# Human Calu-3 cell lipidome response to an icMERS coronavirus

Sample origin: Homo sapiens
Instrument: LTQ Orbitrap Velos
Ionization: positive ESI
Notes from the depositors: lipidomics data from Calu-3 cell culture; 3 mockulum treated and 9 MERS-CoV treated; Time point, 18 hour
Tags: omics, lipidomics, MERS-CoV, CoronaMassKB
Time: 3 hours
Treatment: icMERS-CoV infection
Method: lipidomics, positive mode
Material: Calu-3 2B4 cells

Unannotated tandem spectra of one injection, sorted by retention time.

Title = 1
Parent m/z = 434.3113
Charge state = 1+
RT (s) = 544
434.315, 470
416.286, 238
376.260, 999
350.241, 166
245.025, 102
244.998, 359
208.945, 136
$$$$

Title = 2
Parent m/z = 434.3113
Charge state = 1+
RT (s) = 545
417.332, 284
416.433, 999
402.657, 98
389.350, 156
378.237, 539
377.188, 156
376.328, 822
333.013, 136
322.978, 414
321.049, 170
$$$$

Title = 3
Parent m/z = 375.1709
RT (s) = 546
375.172, 967
319.109, 999
263.047, 259
$$$$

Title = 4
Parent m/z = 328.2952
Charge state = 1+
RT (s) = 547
310.151, 199
240.166, 307
206.089, 468
205.086, 309
195.037, 146
180.108, 780
179.104, 999
149.060, 142
106.037, 244
105.033, 402
$$$$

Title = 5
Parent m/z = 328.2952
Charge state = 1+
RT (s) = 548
311.230, 716
310.284, 999
293.222, 213
253.058, 605
251.071, 267
240.243, 565
206.104, 616
205.081, 393
180.099, 429
179.176, 243
$$$$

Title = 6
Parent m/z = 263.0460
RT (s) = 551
245.187, 999
244.112, 139
235.151, 87
217.108, 649
207.051, 145
203.251, 109
163.102, 172
149.135, 183
141.110, 759
123.079, 101
$$$$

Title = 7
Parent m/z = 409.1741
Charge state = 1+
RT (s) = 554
394.380, 437
393.108, 127
392.239, 809
391.389, 999
390.350, 115
374.359, 109
367.063, 105
349.287, 435
336.253, 363
327.150, 323
$$$$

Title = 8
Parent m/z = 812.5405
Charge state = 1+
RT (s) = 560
725.664, 104
715.820, 25
714.827, 58
627.670, 999
605.702, 83
207.933, 103
$$$$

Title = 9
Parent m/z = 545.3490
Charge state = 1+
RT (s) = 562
527.509, 674
511.321, 999
510.336, 335
509.416, 200
487.229, 396
485.363, 694
446.235, 801
445.323, 187
404.285, 311
305.080, 192
$$$$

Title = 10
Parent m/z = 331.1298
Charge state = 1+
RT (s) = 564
313.278, 134
274.993, 999
271.180, 43
270.229, 41
252.796, 75
231.012, 380
226.958, 81
181.044, 53
174.948, 622
83.045, 94
$$$$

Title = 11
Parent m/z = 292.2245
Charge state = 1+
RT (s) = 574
275.183, 999
274.234, 451
257.213, 252
239.149, 49
236.188, 37
220.208, 56
210.165, 60
179.989, 40
170.121, 87
156.070, 50
$$$$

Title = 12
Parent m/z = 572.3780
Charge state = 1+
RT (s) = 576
564.106, 158
555.448, 999
554.347, 363
546.054, 128
537.493, 193
513.339, 193
512.270, 187
387.361, 128
383.279, 660
196.151, 116
$$$$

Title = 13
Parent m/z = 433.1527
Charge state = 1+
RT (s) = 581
415.141, 48
388.204, 59
377.089, 999
335.243, 121
321.008, 366
279.080, 299
271.253, 42
244.940, 152
223.011, 102
215.088, 130
$$$$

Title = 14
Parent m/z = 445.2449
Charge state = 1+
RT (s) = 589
436.945, 110
429.917, 21
429.068, 999
427.159, 202
402.786, 22
389.287, 27
386.687, 29
341.214, 41
333.281, 35
325.239, 36
$$$$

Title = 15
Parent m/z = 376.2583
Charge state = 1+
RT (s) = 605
359.211, 90
358.271, 365
320.133, 999
319.214, 310
302.215, 189
294.297, 41
293.192, 440
292.170, 68
275.088, 41
209.168, 70
$$$$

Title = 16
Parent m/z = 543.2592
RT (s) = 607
526.270, 406
525.386, 288
510.357, 290
509.358, 959
485.264, 225
445.203, 288
444.171, 999
402.358, 204
362.060, 163
303.164, 204
$$$$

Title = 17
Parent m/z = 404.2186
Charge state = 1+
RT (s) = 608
357.209, 346
349.688, 302
349.058, 999
328.225, 355
256.709, 302
233.092, 337
200.183, 316
184.887, 461
150.107, 353
133.944, 334
$$$$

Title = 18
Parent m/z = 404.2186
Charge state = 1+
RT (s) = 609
387.305, 999
386.321, 818
385.354, 290
376.410, 444
349.260, 205
347.061, 180
343.989, 238
341.376, 210
332.316, 258
326.192, 257
$$$$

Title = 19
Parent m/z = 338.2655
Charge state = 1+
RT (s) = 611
321.389, 776
320.345, 999
307.037, 98
302.764, 206
292.228, 216
279.023, 141
261.206, 150
239.129, 113
237.174, 163
217.269, 114
$$$$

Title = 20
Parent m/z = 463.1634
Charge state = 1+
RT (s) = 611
407.139, 169
407.099, 999
376.261, 164
351.041, 355
275.007, 246
234.919, 80
231.069, 85
228.946, 88
152.008, 82
106.099, 77
$$$$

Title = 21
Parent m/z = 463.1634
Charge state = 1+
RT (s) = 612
446.149, 266
445.315, 335
418.835, 39
408.232, 44
407.125, 999
406.348, 54
405.378, 47
403.293, 90
389.143, 39
376.364, 219
$$$$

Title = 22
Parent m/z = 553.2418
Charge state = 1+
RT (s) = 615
541.386, 22
536.456, 43
535.344, 221
517.301, 29
509.007, 37
495.193, 999
493.515, 37
492.885, 58
477.335, 22
$$$$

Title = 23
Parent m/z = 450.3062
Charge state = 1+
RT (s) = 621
433.298, 178
432.290, 192
415.289, 39
409.140, 35
395.146, 46
394.269, 132
392.304, 999
391.457, 44
389.775, 74
348.879, 65
$$$$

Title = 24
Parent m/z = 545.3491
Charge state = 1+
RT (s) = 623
528.340, 274
527.264, 999
518.931, 187
498.579, 188
487.320, 479
485.194, 257
469.440, 433
451.473, 352
437.463, 303
429.041, 279
$$$$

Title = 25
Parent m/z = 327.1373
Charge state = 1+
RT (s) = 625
327.137, 344
309.149, 761
249.091, 437
233.036, 57
205.086, 999
177.055, 65
171.044, 100
149.060, 47
105.033, 602
98.984, 86
$$$$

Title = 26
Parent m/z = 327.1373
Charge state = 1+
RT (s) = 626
309.179, 999
281.319, 34
267.102, 28
255.149, 56
250.945, 167
249.090, 147
223.101, 52
205.024, 880
149.009, 28
104.964, 304
$$$$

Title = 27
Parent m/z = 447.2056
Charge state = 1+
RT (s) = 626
447.206, 999
391.144, 246
353.188, 481
335.080, 12
297.125, 67
241.063, 36
165.031, 81
$$$$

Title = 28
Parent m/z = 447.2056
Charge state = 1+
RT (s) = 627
431.190, 75
430.318, 77
392.254, 58
391.178, 999
354.291, 52
353.212, 651
307.139, 54
297.122, 42
289.076, 87
141.092, 80
$$$$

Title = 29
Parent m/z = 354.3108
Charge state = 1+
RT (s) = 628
337.316, 333
336.365, 147
270.115, 20
266.886, 25
253.214, 23
175.031, 587
103.006, 999
$$$$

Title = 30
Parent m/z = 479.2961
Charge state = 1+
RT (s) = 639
462.365, 572
461.345, 999
443.443, 153
433.320, 240
423.198, 509
421.445, 220
419.390, 325
402.102, 120
394.115, 199
392.334, 748
$$$$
